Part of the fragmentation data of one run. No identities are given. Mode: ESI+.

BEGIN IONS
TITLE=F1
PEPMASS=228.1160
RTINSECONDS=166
96.080 43
105.032 100
170.080 39
210.153 75
END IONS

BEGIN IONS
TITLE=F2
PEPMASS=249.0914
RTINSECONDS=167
115.039 9
116.038 2
129.015 5
133.050 3
139.001 7
157.011 1
157.049 100
157.081 2
158.053 14
166.095 2
175.059 29
175.096 1
176.063 4
185.049 2
189.073 2
198.075 2
203.060 1
203.092 20
204.095 3
213.072 2
231.107 2
243.965 2
END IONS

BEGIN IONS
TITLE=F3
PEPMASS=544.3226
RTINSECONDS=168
133.086 13
170.073 6
205.136 6
218.140 31
221.182 6
261.080 7
262.166 59
263.165 19
264.183 15
271.080 8
293.065 7
306.192 100
338.984 6
350.218 95
351.225 8
364.693 6
394.243 35
396.245 7
419.091 7
438.271 14
438.298 8
445.202 6
465.505 8
484.525 7
502.330 6
503.310 29
541.259 45
542.272 6
END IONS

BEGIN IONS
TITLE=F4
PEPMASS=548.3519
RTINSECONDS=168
89.063 12
97.066 4
116.070 4
133.086 30
173.133 4
175.092 4
177.112 21
265.166 4
271.077 7
307.189 4
309.198 4
353.228 4
365.140 4
397.245 5
415.262 6
459.273 7
472.312 4
488.470 4
502.730 4
503.309 100
504.318 15
505.307 4
511.273 4
530.313 24
531.320 8
545.925 5
546.246 7
546.647 5
END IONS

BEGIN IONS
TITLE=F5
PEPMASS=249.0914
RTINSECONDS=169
105.029 2
111.010 1
115.038 12
129.019 8
133.051 7
138.999 1
157.050 100
158.053 12
167.031 1
175.060 31
185.042 5
202.123 1
203.043 2
203.090 21
204.094 2
213.078 1
END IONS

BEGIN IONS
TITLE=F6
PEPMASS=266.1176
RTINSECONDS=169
111.007 5
115.037 14
128.078 5
133.048 5
157.050 100
157.090 4
158.050 3
163.013 3
175.061 36
176.066 5
185.042 4
203.056 10
203.089 37
204.047 2
204.095 7
205.853 1
221.168 4
231.087 18
231.119 4
249.097 58
264.155 4
END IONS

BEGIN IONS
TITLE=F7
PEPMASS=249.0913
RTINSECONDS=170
115.044 13
115.067 5
129.044 5
133.051 14
153.007 5
157.050 100
158.051 6
175.059 36
185.041 6
203.094 14
204.061 6
204.132 5
206.169 4
215.063 7
231.086 7
232.095 6
247.122 6
END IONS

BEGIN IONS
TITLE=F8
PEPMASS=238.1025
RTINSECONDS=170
103.058 7
120.082 46
120.840 1
121.085 11
131.085 3
146.100 5
163.111 3
166.087 14
166.111 3
167.087 3
192.102 100
193.097 3
194.244 2
213.155 3
215.062 2
220.097 9
221.096 3
END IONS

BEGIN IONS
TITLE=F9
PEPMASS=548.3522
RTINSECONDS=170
83.051 38
91.056 47
105.079 31
133.084 30
191.094 40
200.073 36
228.124 36
235.117 40
243.139 31
247.112 32
256.035 42
277.105 40
280.158 62
296.129 31
315.054 31
358.199 30
404.175 31
431.144 31
451.198 30
503.299 75
504.319 30
505.314 53
526.994 45
530.322 100
531.265 74
545.336 31
545.805 47
546.305 36
END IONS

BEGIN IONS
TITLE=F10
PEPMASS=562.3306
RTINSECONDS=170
95.044 30
133.087 38
177.113 36
191.099 22
193.051 25
233.165 23
238.102 23
257.007 27
264.186 29
265.161 24
271.071 27
311.156 24
326.145 22
350.217 27
354.111 22
375.092 22
394.223 22
406.985 23
413.218 23
476.235 27
498.298 28
503.087 23
517.285 41
522.254 38
544.331 100
556.936 22
560.324 26
560.508 29
END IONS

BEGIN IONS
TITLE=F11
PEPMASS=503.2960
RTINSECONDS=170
86.095 71
114.096 32
133.087 43
133.094 46
159.035 35
163.098 47
177.111 100
205.123 48
217.009 31
221.137 32
299.176 51
309.194 46
315.133 29
316.113 40
322.091 39
327.708 66
334.098 46
338.214 44
341.944 54
344.997 32
371.043 60
412.195 51
455.224 44
465.143 26
469.077 31
469.226 58
486.279 30
487.280 32
END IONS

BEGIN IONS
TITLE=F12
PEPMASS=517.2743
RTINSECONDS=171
89.065 34
147.081 29
149.075 34
177.111 62
193.071 44
201.059 40
235.118 31
236.116 40
239.145 31
256.108 34
260.053 29
265.160 34
271.080 100
273.123 32
275.066 43
280.092 36
289.157 28
300.972 29
311.216 34
353.218 50
367.196 35
431.996 29
480.272 33
499.273 42
500.301 36
503.302 79
511.537 52
514.311 48
END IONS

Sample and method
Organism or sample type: Homo sapiens
Mass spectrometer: maXis
Preparation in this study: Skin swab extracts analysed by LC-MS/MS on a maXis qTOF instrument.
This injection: material: skin swab extract
Data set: skin swabs
